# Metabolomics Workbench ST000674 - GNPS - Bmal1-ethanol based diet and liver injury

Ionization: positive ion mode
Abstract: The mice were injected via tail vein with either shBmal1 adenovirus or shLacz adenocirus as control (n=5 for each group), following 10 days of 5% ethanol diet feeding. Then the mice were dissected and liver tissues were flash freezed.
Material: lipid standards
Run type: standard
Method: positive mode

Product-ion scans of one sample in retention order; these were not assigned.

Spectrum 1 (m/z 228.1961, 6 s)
{"mz_values": [67.0529, 69.0719, 81.0737, 83.0891, 95.0819, 109.0993, 123.0835, 127.9572, 133.1042, 135.1130, 149.0577, 149.0650, 151.1119, 169.9647, 175.1434, 186.9931, 193.0883, 193.1595, 211.0698, 211.1006, 211.1149, 211.1617],
 "intensity_values": [34, 27, 42, 15, 8, 26, 27, 9, 9, 48, 30, 10, 10, 100, 65, 34, 34, 11, 72, 36, 36, 48]}

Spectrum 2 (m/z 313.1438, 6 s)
{"mz_values": [91.0565, 100.0347, 121.0209, 149.0227, 180.9856, 205.0838, 216.8816, 239.0769, 313.1401],
 "intensity_values": [63, 4, 4, 100, 5, 33, 6, 2, 34]}

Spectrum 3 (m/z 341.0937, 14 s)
{"mz_values": [91.0545, 98.9696, 130.9265, 132.9188, 152.0542, 158.9008, 158.9900, 160.9861, 165.0600, 166.0700, 167.0823, 172.9577, 174.9588, 194.9180, 214.9502, 218.9207, 218.9515, 219.0471, 220.9248, 221.0071, 222.9254, 228.0793, 229.0303, 236.9312, 236.9930, 238.8435, 238.9166, 240.1180, 243.0972, 247.0378, 247.0500, 265.0471, 280.9161, 280.9570, 296.8716, 296.9913],
 "intensity_values": [10, 7, 16, 20, 100, 39, 24, 7, 40, 20, 33, 14, 14, 19, 15, 5, 38, 10, 26, 15, 5, 16, 52, 16, 21, 11, 5, 5, 16, 5, 16, 34, 9, 35, 54, 36]}

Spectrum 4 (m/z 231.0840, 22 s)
{"mz_values": [59.0699, 62.9830, 76.9987, 77.0373, 80.9459, 82.9490, 85.0276, 88.9791, 90.9790, 104.9920, 105.0288, 107.9678, 109.1015, 117.1130, 127.0337, 128.0610, 142.0553, 143.0918, 149.0014, 149.0210, 170.0513, 171.0167, 171.0664, 171.1016, 172.0630, 173.0809, 187.0322, 189.9707, 196.1062, 213.0671, 213.0903, 214.0898, 214.1095, 231.0835],
 "intensity_values": [1, 4, 1, 1, 1, 1, 1, 3, 1, 1, 23, 3, 2, 1, 1, 1, 2, 1, 6, 9, 3, 1, 9, 1, 2, 3, 9, 2, 4, 7, 2, 1, 7, 100]}

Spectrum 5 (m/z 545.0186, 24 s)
{"mz_values": [104.9912, 135.0033, 186.9889, 186.9965, 216.9907, 217.0725, 268.9931, 269.0342, 299.0119, 320.9254, 381.0094, 381.0976, 381.1362, 402.9178, 463.0105, 463.0290, 484.9246, 484.9478, 492.9452, 545.0175],
 "intensity_values": [3, 28, 4, 1, 2, 5, 18, 4, 75, 8, 10, 4, 4, 12, 21, 6, 5, 6, 10, 100]}

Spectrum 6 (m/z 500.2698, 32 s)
{"mz_values": [59.0503, 88.1138, 102.1257, 105.0714, 113.0719, 114.0715, 114.0921, 119.0433, 121.0651, 147.0404, 147.0667, 173.9715, 260.0150, 267.1239, 276.0253, 281.1058, 291.2286, 344.9430, 346.9384, 374.9633, 374.9790, 380.0699, 387.1821, 423.1895, 439.9294, 440.1029, 440.1945, 465.0979, 465.1688, 465.2144, 481.9262, 483.1599, 483.1936, 483.3374, 483.3571, 500.2624],
 "intensity_values": [3, 8, 2, 21, 7, 5, 11, 2, 11, 2, 5, 4, 3, 12, 2, 7, 3, 2, 4, 6, 6, 5, 72, 2, 2, 8, 2, 4, 4, 2, 4, 3, 9, 2, 11, 100]}

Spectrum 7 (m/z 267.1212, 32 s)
{"mz_values": [69.0366, 91.0580, 93.0676, 121.0660, 129.0519, 183.1187, 211.1130],
 "intensity_values": [6, 14, 17, 100, 16, 5, 5]}

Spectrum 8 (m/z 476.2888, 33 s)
{"mz_values": [59.0635, 60.0689, 73.0432, 88.0797, 88.1145, 89.1170, 90.0683, 90.0954, 90.1223, 105.0687, 119.0857, 129.0550, 399.1656, 417.2106, 459.2100, 459.2858, 476.2820],
 "intensity_values": [2, 1, 3, 6, 19, 10, 2, 2, 2, 3, 6, 1, 3, 8, 12, 1, 100]}

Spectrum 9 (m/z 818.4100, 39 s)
{"mz_values": [105.0726, 119.0857, 135.0811, 267.1192, 281.1335, 281.1523, 295.1170, 387.1814, 404.2012, 404.2177, 415.2106, 432.2356, 818.4125],
 "intensity_values": [3, 10, 3, 3, 6, 1, 2, 25, 8, 4, 100, 49, 32]}

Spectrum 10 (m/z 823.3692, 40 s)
{"mz_values": [409.1612, 437.1923, 823.3633],
 "intensity_values": [23, 100, 31]}

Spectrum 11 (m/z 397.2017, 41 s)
{"mz_values": [119.0858, 171.1136, 216.9460, 232.9590, 276.9264, 336.9630, 337.0044, 338.9687, 397.2054],
 "intensity_values": [71, 12, 5, 19, 10, 12, 23, 58, 100]}

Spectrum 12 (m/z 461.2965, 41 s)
{"mz_values": [91.0542, 107.0864, 115.0507, 119.0854, 120.0889, 133.0648, 135.0805, 136.0842, 147.0670, 281.1363, 282.1410, 296.1175, 398.2211, 415.2122, 416.2156],
 "intensity_values": [1, 3, 1, 57, 24, 1, 17, 8, 2, 5, 7, 1, 1, 10, 100]}

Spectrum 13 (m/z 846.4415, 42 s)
{"mz_values": [119.0859, 135.0814, 281.1396, 295.1162, 397.2009, 415.2113, 432.2379, 846.4442],
 "intensity_values": [11, 3, 5, 2, 2, 100, 45, 24]}

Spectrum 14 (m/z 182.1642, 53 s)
{"mz_values": [84.0831, 99.0934, 123.0863, 140.0798],
 "intensity_values": [59, 100, 20, 11]}

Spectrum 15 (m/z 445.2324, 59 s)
{"mz_values": [59.0628, 220.9152, 236.9454, 280.8963, 384.9694, 385.0967, 445.2329],
 "intensity_values": [14, 2, 4, 5, 3, 11, 100]}

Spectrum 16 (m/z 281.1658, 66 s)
{"mz_values": [57.0733, 65.0370, 98.9749, 99.0117, 121.0290, 122.0315, 149.0229, 150.0231, 151.0291, 159.0316, 160.9962, 161.0254, 207.0942, 221.0430, 281.1618],
 "intensity_values": [8, 5, 37, 4, 10, 5, 60, 84, 100, 10, 47, 8, 10, 7, 72]}

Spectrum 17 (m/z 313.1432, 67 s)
{"mz_values": [65.0416, 91.0558, 132.8893, 135.0220, 149.0247, 192.8457, 205.0837, 234.8943, 313.1404],
 "intensity_values": [2, 44, 16, 5, 100, 10, 36, 11, 69]}

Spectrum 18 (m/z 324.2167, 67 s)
{"mz_values": [115.0782, 149.0228, 201.0456, 205.0860, 223.1036, 279.0906, 279.1520, 289.1548, 289.1776, 307.1942, 307.2226, 324.2187],
 "intensity_values": [6, 50, 6, 22, 9, 15, 38, 10, 2, 3, 5, 100]}

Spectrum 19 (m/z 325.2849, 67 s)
{"mz_values": [59.0671, 88.1109, 149.0199, 149.0284, 163.1521, 180.1813, 201.0506, 208.1700, 280.1605],
 "intensity_values": [13, 11, 7, 41, 14, 23, 32, 100, 92]}

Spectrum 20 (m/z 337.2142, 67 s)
{"mz_values": [59.0633, 59.0883, 216.8650, 216.9462],
 "intensity_values": [100, 6, 3, 14]}

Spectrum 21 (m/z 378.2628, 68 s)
{"mz_values": [83.0865, 100.1136, 256.9621, 257.9694, 275.9797, 279.0928, 297.0135, 361.2329],
 "intensity_values": [13, 49, 31, 100, 14, 38, 29, 5]}

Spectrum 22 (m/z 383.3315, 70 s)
{"mz_values": [59.0603, 81.0691, 84.0826, 88.1132, 95.0860, 104.9894, 107.0502, 112.9272, 130.9330, 131.0838, 142.0788, 149.1145, 157.1039, 172.9823, 174.9207, 199.0493, 208.1723, 212.0964, 218.9512, 220.9717, 239.1872, 260.9994, 261.0724, 262.9424, 278.9742, 279.0163, 301.1414, 320.2534, 320.2698, 322.9644, 322.9861, 323.0026, 323.0340, 325.2814, 339.0107, 383.3316],
 "intensity_values": [2, 1, 1, 1, 2, 1, 1, 1, 2, 1, 1, 1, 1, 3, 1, 1, 4, 1, 4, 1, 2, 1, 2, 1, 4, 2, 59, 2, 3, 2, 3, 1, 1, 7, 1, 100]}

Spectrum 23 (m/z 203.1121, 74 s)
{"mz_values": [82.9980, 101.0090, 101.9725, 102.0927, 128.9550, 142.9315, 143.0207, 143.0553, 161.0936, 162.0050],
 "intensity_values": [51, 31, 9, 28, 67, 15, 22, 100, 4, 12]}

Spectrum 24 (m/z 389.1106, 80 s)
{"mz_values": [59.0645, 133.0156, 149.0455, 167.0550, 190.9991, 207.0314, 223.0650, 265.0221, 266.9964, 281.0514, 297.0841, 345.0263, 355.0692, 371.1041, 389.1095],
 "intensity_values": [5, 2, 15, 4, 7, 100, 73, 9, 4, 63, 28, 8, 12, 2, 8]}

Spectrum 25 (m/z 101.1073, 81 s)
{"mz_values": [55.0543, 56.0595, 59.0636, 60.0466, 60.0518, 83.0018, 84.0901, 101.1090],
 "intensity_values": [2, 9, 59, 1, 1, 2, 7, 100]}

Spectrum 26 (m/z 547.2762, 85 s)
{"mz_values": [59.0641, 119.0890, 178.1208, 403.2372, 404.2381, 408.2038, 424.9778, 427.1293, 512.1812, 530.2675, 530.3885, 547.2775],
 "intensity_values": [13, 2, 1, 2, 4, 2, 1, 1, 2, 1, 15, 100]}

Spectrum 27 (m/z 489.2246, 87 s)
{"mz_values": [89.1147, 105.0706, 181.1320, 278.9115, 428.8971, 489.2276],
 "intensity_values": [2, 44, 10, 13, 36, 100]}

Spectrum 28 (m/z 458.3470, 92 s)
{"mz_values": [71.0881, 88.1151, 89.0684, 121.0623, 132.1388, 133.0877, 165.0907, 180.9764, 209.1154, 273.2189, 273.2632, 315.1796, 327.2857, 337.9655, 369.2281, 441.3272, 458.3504],
 "intensity_values": [2, 5, 7, 5, 10, 15, 6, 1, 3, 4, 4, 41, 6, 12, 2, 99, 100]}

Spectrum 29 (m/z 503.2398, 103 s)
{"mz_values": [105.0693, 119.0855, 249.1087, 323.2310, 338.9707, 383.1883, 398.9379, 420.9680, 442.9656, 503.2460],
 "intensity_values": [12, 26, 11, 1, 1, 3, 3, 13, 3, 100]}

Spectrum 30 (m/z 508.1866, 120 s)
{"mz_values": [167.0486, 207.0294, 223.0580, 281.0486, 355.0815, 445.1227, 447.9188, 463.1096, 463.1199, 463.1294, 508.1837],
 "intensity_values": [1, 3, 13, 14, 8, 8, 6, 3, 11, 3, 100]}

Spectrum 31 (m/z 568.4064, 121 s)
{"mz_values": [104.1076, 184.0735, 492.3442, 510.3551, 568.4069],
 "intensity_values": [2, 13, 8, 100, 13]}

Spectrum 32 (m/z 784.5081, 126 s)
{"mz_values": [104.1085, 473.2624, 492.2773, 492.3462, 493.3481, 510.3553, 529.3290, 529.8297, 532.3375, 533.3397, 548.3091, 660.2802, 722.2842, 724.2571, 784.5031],
 "intensity_values": [4, 4, 1, 2, 1, 1, 3, 4, 38, 1, 1, 1, 1, 1, 100]}

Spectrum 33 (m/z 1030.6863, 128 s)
{"mz_values": [104.1047, 184.0795, 473.2739, 492.3480, 510.3256, 510.3531, 510.3805, 532.3394, 775.9775, 776.0090, 1019.7032, 1030.6880],
 "intensity_values": [3, 1, 2, 1, 1, 7, 1, 22, 1, 1, 24, 100]}

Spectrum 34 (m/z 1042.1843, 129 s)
{"mz_values": [104.1068, 327.2925, 473.2623, 474.2616, 474.2766, 510.3604, 511.3711, 524.3578, 525.3775, 532.3368, 533.3423, 614.4547, 980.1462, 1042.1921],
 "intensity_values": [4, 1, 29, 3, 3, 2, 2, 1, 2, 100, 32, 1, 4, 19]}

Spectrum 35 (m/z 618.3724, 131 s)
{"mz_values": [88.0787, 88.1136, 104.1108, 473.2504, 473.2645, 474.2527, 474.2729, 531.2810, 532.3328, 533.3396, 542.1821, 616.4235, 618.3795],
 "intensity_values": [1, 17, 1, 1, 2, 1, 6, 2, 1, 21, 1, 1, 100]}

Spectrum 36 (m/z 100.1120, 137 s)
{"mz_values": [53.0414, 55.0586, 83.0868, 100.1141],
 "intensity_values": [7, 100, 84, 95]}

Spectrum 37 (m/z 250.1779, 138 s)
{"mz_values": [208.1134, 215.1228, 233.2114],
 "intensity_values": [100, 34, 71]}

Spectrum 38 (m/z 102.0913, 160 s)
{"mz_values": [58.0691, 60.0480, 60.0842, 72.0841, 74.0991, 84.0842, 102.0937],
 "intensity_values": [8, 100, 19, 3, 7, 2, 90]}

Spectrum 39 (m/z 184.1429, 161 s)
{"mz_values": [59.0663, 84.0796, 84.0904, 101.1092, 124.0240, 143.1200, 184.1430],
 "intensity_values": [3, 37, 6, 78, 4, 4, 100]}

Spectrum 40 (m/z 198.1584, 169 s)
{"mz_values": [78.9857, 84.0814, 96.9953, 97.0386, 98.9731, 114.0309, 115.0835, 138.0674, 139.0884, 156.0757, 156.1075, 157.0156, 181.0626, 181.1206],
 "intensity_values": [38, 20, 42, 42, 16, 46, 17, 19, 31, 100, 53, 7, 72, 7]}
